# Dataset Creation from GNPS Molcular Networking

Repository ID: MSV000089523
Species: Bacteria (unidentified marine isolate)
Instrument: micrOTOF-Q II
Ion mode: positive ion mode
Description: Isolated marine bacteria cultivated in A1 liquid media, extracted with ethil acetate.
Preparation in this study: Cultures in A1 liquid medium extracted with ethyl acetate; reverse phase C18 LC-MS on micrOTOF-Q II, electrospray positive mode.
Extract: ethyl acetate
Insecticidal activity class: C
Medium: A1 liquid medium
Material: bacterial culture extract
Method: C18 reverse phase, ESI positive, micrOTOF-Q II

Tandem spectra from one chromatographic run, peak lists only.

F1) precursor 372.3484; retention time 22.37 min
5-25%: [48.975, 88.071, 101.056, 105.067, 261.149, 268.258, 269.110, 303.222, 313.239, 321.021, 325.335, 337.191, 340.259, 345.211, 353.253, 356.255, 370.159]
25-60%: [312.286, 324.325]
above 60% of base peak: [311.289, 370.380, 372.354]

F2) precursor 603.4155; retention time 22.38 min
25-60%: [387.270, 482.356]
above 60% of base peak: [99.042, 130.062, 255.134, 261.182, 281.187, 296.292, 307.236, 310.189, 327.283, 336.029, 353.204, 397.232, 455.288, 471.356, 490.210, 570.291, 589.299, 600.383, 601.339, 601.473]

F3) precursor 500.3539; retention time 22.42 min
5-25%: [100.075, 110.067, 111.046, 126.055, 146.080, 154.089, 255.132, 272.161, 273.163, 355.301, 357.284, 374.310, 382.268, 465.334, 472.374, 473.379, 484.321, 498.332]
25-60%: [290.171, 482.351, 483.361]
above 60% of base peak: [356.282]

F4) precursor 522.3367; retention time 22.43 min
5-25%: [93.072, 135.062, 176.097, 271.067, 275.160, 282.083, 285.055, 289.082, 320.032, 329.202, 330.132, 344.077, 355.304, 404.137, 446.197, 458.348, 489.315, 519.958]
25-60%: [270.082, 300.083]
above 60% of base peak: [288.085, 520.187]

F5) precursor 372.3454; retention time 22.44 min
5-25%: [95.056, 130.041, 255.027, 275.151, 277.244, 281.125, 287.193, 310.104, 311.290, 312.278, 324.321, 325.032, 326.328, 341.144, 344.212, 355.224, 356.251, 357.093, 369.382]
25-60%: [313.261, 325.325]
above 60% of base peak: [370.382]

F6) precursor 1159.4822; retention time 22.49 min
5-25%: [270.043, 281.103, 367.141, 453.165, 519.252, 557.220, 625.231, 626.236, 643.241, 647.331, 727.386, 729.286, 745.381, 797.328, 815.329, 883.345, 901.380, 1154.553, 1155.550, 1156.513, 1157.498]
above 60% of base peak: [1159.472]

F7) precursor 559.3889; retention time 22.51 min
25-60%: [91.063, 129.067, 151.159, 252.726, 254.203, 270.070, 283.181, 297.197, 313.245, 344.107, 346.152, 361.123, 367.237, 420.259, 466.297, 520.297, 524.371, 539.096]
above 60% of base peak: [273.241, 327.198, 556.384, 557.442]

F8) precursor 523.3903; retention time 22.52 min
5-25%: [109.035, 137.092, 280.124, 283.062, 300.071, 300.196, 303.201, 313.141, 495.243, 508.409, 520.178, 520.272]
25-60%: [271.093, 279.139, 289.087, 330.125, 386.118, 391.212, 405.146, 520.420]
above 60% of base peak: [288.083, 521.174]

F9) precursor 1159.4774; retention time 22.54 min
5-25%: [338.120, 353.424, 376.135, 396.126, 432.288, 497.266, 542.165, 642.865, 643.272, 643.421, 711.282, 729.319, 730.409, 815.362, 909.412, 1004.467, 1051.490, 1155.529, 1156.526, 1156.988]
25-60%: [625.235]
above 60% of base peak: [1159.478]

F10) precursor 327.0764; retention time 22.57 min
below 5%: [109.105, 131.085, 144.080, 152.062, 167.053, 251.059, 262.727, 270.041, 275.184, 276.863, 280.172, 289.215, 291.257, 295.078, 297.102, 309.249, 311.176, 312.151, 325.077, 325.361]
5-25%: [107.084]
above 60% of base peak: [327.078]

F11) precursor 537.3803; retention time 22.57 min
5-25%: [117.080, 171.149, 226.965, 273.219, 276.168, 291.202, 309.221, 331.249, 337.260, 349.254, 367.265, 374.125, 389.280, 401.208, 425.299, 519.297, 534.365, 535.301]
25-60%: [99.078, 115.071, 157.122]
above 60% of base peak: [523.381]

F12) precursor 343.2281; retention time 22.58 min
below 5%: [95.047, 102.077, 105.069, 120.074, 152.064, 169.080, 238.161, 261.072, 261.321, 262.966, 274.059, 284.162, 289.215, 294.181, 297.298, 307.249, 314.123, 326.288]
5-25%: [301.133, 328.081, 343.226]
above 60% of base peak: [327.082]

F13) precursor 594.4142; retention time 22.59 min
25-60%: [95.089, 131.133, 133.075, 269.892, 270.027, 292.010, 298.098, 309.250, 311.173, 317.081, 327.067, 369.225, 381.210, 397.295, 456.124, 531.995, 568.413]
above 60% of base peak: [130.038, 297.118, 399.231, 591.313, 592.401]

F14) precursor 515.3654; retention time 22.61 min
25-60%: [106.072, 205.085, 247.185, 265.173, 271.168, 319.146, 327.233, 328.189, 357.175, 400.173, 423.315, 426.387, 449.140, 465.231, 485.163, 488.074]
above 60% of base peak: [91.047, 117.079, 353.201, 489.257, 512.315, 513.373]

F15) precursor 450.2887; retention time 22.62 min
below 5%: [99.087, 106.056, 108.015, 121.040, 256.249, 261.210, 270.025, 277.258, 286.139, 289.218, 324.265, 332.235, 344.095, 418.227, 434.222]
5-25%: [105.076, 280.266, 308.259, 315.161, 327.270, 448.303]
above 60% of base peak: [326.269]

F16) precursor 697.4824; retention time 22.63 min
5-25%: [95.084, 129.084, 296.194, 308.260, 326.292, 332.200, 367.287, 368.214, 439.324, 468.193, 516.517, 530.302, 579.206, 661.401, 664.574, 694.457]
25-60%: [130.043, 297.152, 307.291, 313.192, 314.186]
above 60% of base peak: [331.190]

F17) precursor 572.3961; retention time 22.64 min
25-60%: [107.077, 119.080, 261.125, 298.081, 361.199, 418.342, 569.415]
above 60% of base peak: [102.055, 115.073, 130.037, 136.071, 159.150, 263.265, 295.988, 311.279, 408.228, 443.289, 523.255, 547.510, 554.400, 555.336, 570.343]

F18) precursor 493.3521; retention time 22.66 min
below 5%: [101.000, 105.060, 119.085, 121.099, 144.088, 263.219, 353.160, 387.080, 438.243, 450.196, 477.414, 479.248, 491.256]
5-25%: [113.015, 248.051, 327.046, 370.109, 370.228, 371.217, 464.193, 465.176]
above 60% of base peak: [130.040]

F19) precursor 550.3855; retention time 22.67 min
25-60%: [107.096, 109.096, 111.056, 133.088, 261.203, 265.088, 270.168, 310.187, 325.308, 363.089, 370.024, 429.249, 491.295, 494.267, 503.326, 530.261, 543.358]
above 60% of base peak: [91.054, 270.034, 504.293, 547.430, 548.411]

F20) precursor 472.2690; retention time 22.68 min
5-25%: [93.071, 119.079, 121.059, 137.086, 299.130, 309.125, 312.114, 313.245, 321.230, 349.252, 350.251, 359.185, 359.306, 372.227, 373.200, 412.313, 431.183, 437.337, 439.317, 470.260]
25-60%: [472.264]
above 60% of base peak: [348.254]

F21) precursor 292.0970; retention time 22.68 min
5-25%: [68.884, 78.870, 191.911, 207.096, 261.911]
25-60%: [105.029, 105.087, 106.077, 127.036, 130.039, 217.084, 247.957, 256.301, 275.288, 276.200]
above 60% of base peak: [89.036, 113.063, 115.994, 117.061, 121.018, 264.155, 278.278]

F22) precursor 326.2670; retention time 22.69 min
25-60%: [261.187, 265.075, 274.220, 295.146, 310.219, 324.184, 324.272]
above 60% of base peak: [89.033, 98.974, 99.079, 106.078, 108.110, 110.126, 129.062, 131.116, 137.093, 259.133, 264.072, 291.236, 293.207, 297.115, 311.212]

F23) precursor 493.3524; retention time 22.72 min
below 5%: [108.081, 117.088, 269.194, 333.215]
5-25%: [133.085, 147.079, 169.076, 284.737, 309.193, 374.281, 420.141, 422.149, 432.158, 438.312, 447.140, 448.163, 449.174, 450.195, 465.161, 491.263, 493.350]
above 60% of base peak: [130.041]

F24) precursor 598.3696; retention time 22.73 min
below 5%: [122.067, 127.052, 287.078, 290.186, 298.241, 301.246, 317.179, 371.266, 401.436, 403.310, 483.328, 555.003, 565.344, 583.217, 596.354]
5-25%: [103.080, 384.292, 402.287, 546.320, 598.364]
25-60%: [383.273]
above 60% of base peak: [401.289]

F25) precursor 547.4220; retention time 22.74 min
below 5%: [93.061, 97.095, 101.001, 118.088, 130.037, 247.069, 285.088, 286.153, 288.171, 347.248, 355.252, 361.245, 409.698, 474.389, 488.306, 503.474]
5-25%: [107.077, 120.084, 492.221, 545.139]
above 60% of base peak: [545.362, 547.423]

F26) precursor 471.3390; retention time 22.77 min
5-25%: [103.054, 121.053, 130.093, 133.084, 141.157, 165.963, 308.297, 319.075, 388.243, 427.303, 438.299, 447.143, 455.187, 469.126, 469.321]
25-60%: [265.156, 283.172, 337.112, 349.258, 455.370, 459.280]
above 60% of base peak: [348.246]

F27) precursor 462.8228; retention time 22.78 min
25-60%: [100.067, 106.080, 107.081, 130.022, 258.146, 266.090, 270.027, 287.068, 304.262, 308.135, 314.175, 326.263, 331.118, 341.042, 345.284, 360.319, 367.220, 401.263, 442.309, 461.119]
above 60% of base peak: [102.048, 461.238]

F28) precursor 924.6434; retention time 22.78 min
25-60%: [338.233, 353.254, 433.108, 439.307, 457.293, 459.382, 461.249, 480.218, 497.038, 514.317, 521.168, 537.018, 548.273, 600.350, 619.493, 638.631, 677.453, 712.445, 836.456, 873.630]
above 60% of base peak: [405.198, 561.132]

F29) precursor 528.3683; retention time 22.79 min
below 5%: [130.039, 281.725, 353.267, 361.288, 373.168, 499.262]
5-25%: [99.072, 297.207, 357.112, 367.110, 369.168, 371.118, 371.232, 386.119, 429.185, 457.251, 459.281, 485.424, 486.250, 513.331]
25-60%: [385.117]
above 60% of base peak: [485.237]

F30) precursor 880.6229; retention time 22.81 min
25-60%: [339.077, 387.992, 459.301, 485.276, 553.868, 587.127, 604.349, 616.339, 638.258, 769.382, 785.171, 837.581, 865.619]
above 60% of base peak: [136.077, 289.202, 344.010, 408.189, 448.077, 481.332, 482.357, 488.511, 847.303]
